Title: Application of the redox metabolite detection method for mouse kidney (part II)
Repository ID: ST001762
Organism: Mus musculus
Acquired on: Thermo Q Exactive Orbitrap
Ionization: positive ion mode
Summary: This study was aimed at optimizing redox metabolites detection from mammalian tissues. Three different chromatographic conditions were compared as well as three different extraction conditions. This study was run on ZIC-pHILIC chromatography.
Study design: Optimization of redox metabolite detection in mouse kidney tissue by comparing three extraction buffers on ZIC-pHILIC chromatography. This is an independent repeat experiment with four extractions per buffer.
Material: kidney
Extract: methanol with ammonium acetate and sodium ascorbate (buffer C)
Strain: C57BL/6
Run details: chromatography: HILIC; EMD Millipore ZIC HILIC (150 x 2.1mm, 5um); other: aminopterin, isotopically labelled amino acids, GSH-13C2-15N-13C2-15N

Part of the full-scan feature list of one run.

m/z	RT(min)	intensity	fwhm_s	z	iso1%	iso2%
239.175	3.60	1.3e6	24	1	16	-
74.096	3.65	1.0e7	9	-	-	-
185.092	3.70	6.7e6	18	1	8	-
265.121	3.72	1.8e6	30	-	-	-
377.145	3.72	1.4e6	24	1	20	-
74.096	3.75	9.4e6	7	-	-	-
113.071	3.80	1.1e6	16	1	7	-
232.154	3.85	3.7e7	21	1	12	1
131.034	3.85	3.1e6	16	1	5	-
257.076	3.87	1.9e7	24	-	-	-
279.058	3.90	2.9e6	21	1	11	-
258.080	3.94	2.1e6	24	1	11	-
190.107	4.02	1.3e6	40	1	9	-
172.097	4.04	1.5e6	27	1	9	-
189.123	4.09	1.4e6	28	1	11	-
191.048	4.12	2.0e7	25	1	6	4
74.096	4.12	9.1e6	47	-	-	-
343.113	4.12	3.8e6	24	1	13	2
365.095	4.12	1.5e6	19	1	17	-
210.043	4.19	4.8e6	22	1	6	-
134.027	4.22	8.4e6	22	1	5	7
180.087	4.22	2.9e6	33	1	7	-
217.118	4.22	1.6e6	25	1	10	-
284.079	4.24	8.1e6	24	1	10	4
309.075	4.24	4.9e6	22	1	11	4
144.982	4.27	1.4e6	160	1	6	-
257.113	4.29	5.9e6	19	1	13	1
220.118	4.32	2.7e7	25	1	10	1
242.100	4.32	1.3e6	28	-	-	-
139.050	4.44	1.6e6	19	1	9	-
114.066	4.49	4.5e6	6	-	-	-
263.069	4.49	2.5e6	43	-	-	-
136.062	4.51	4.9e7	19	1	6	-
334.113	4.51	2.9e6	22	1	16	-
289.055	4.54	3.7e6	22	1	13	-
245.059	4.61	4.5e6	37	-	-	-
260.149	4.61	2.1e6	22	1	15	-
217.082	4.61	1.3e6	21	-	-	-
158.118	4.69	4.9e6	6	-	-	-
206.048	4.69	4.0e6	34	1	8	-
188.038	4.74	1.8e6	30	1	8	-
166.073	4.74	1.1e6	21	1	9	-
218.139	4.76	2.7e7	19	1	11	1
114.066	4.76	2.0e7	19	1	5	-
226.082	4.81	1.2e6	19	1	12	-
415.098	4.83	5.7e6	29	1	18	4
141.066	4.83	1.7e6	29	1	7	-
158.118	4.86	2.9e7	10	-	-	-
212.095	4.86	2.7e6	169	1	7	-
437.080	4.86	1.5e6	25	-	-	-
245.076	4.86	1.3e6	22	1	13	-
166.086	4.93	5.1e7	22	1	9	-
120.081	4.93	1.6e7	21	1	9	-
176.113	4.93	4.1e6	22	-	-	-
113.035	4.93	2.9e6	21	-	-	-
137.046	4.96	5.7e7	6	-	-	-
158.118	4.96	3.3e7	13	1	9	-
274.035	4.96	3.0e6	19	1	8	-
208.100	4.96	1.4e6	22	1	13	-
160.060	4.96	1.3e6	28	-	-	-
229.154	4.98	1.2e6	19	1	14	-
302.124	5.03	5.3e6	13	1	15	-
252.053	5.08	3.5e7	29	1	8	5
284.080	5.08	2.4e6	25	-	-	-
74.096	5.10	8.0e6	21	-	-	-
138.043	5.10	4.0e6	9	-	-	-
137.050	5.13	2.2e6	18	-	-	-
137.046	5.18	3.5e8	21	1	6	-
182.104	5.18	1.8e7	18	1	8	-
148.060	5.18	8.4e6	37	-	-	-
273.084	5.18	5.4e6	19	1	12	-
138.043	5.18	5.3e6	13	1	5	-
74.096	5.20	7.9e6	19	-	-	-
137.051	5.23	2.2e6	19	-	-	-
362.086	5.23	1.4e6	43	1	11	-
311.040	5.27	1.6e6	25	-	-	-
159.028	5.32	2.4e7	21	1	6	-
144.102	5.32	2.2e7	6	-	-	-
295.066	5.35	2.4e7	25	1	10	1
175.002	5.35	9.8e6	28	1	6	8
173.092	5.37	1.5e6	22	1	10	-
159.028	5.40	2.4e7	10	1	5	-
121.072	5.45	6.1e6	12	-	-	-
401.251	5.45	1.5e6	22	1	18	-
268.140	5.47	4.4e6	15	1	13	2
262.165	5.52	8.2e6	24	1	14	1
121.072	5.52	6.1e6	10	1	3	-
144.102	5.57	6.6e7	21	1	8	-
86.096	5.57	4.6e6	13	-	-	-
132.102	5.59	3.0e7	22	1	6	-
76.076	5.59	1.5e6	6	-	-	-
298.114	5.59	1.2e6	18	1	12	-
217.068	5.59	1.1e6	15	1	9	-
427.109	5.67	2.0e6	15	1	17	-
139.119	5.67	1.5e6	24	-	-	-
219.170	5.67	1.2e6	13	1	12	-
148.060	5.69	4.1e6	15	-	-	-
184.058	5.69	1.2e6	21	1	8	-
291.070	5.74	1.8e7	37	-	-	-
307.044	5.77	8.1e6	37	1	13	-
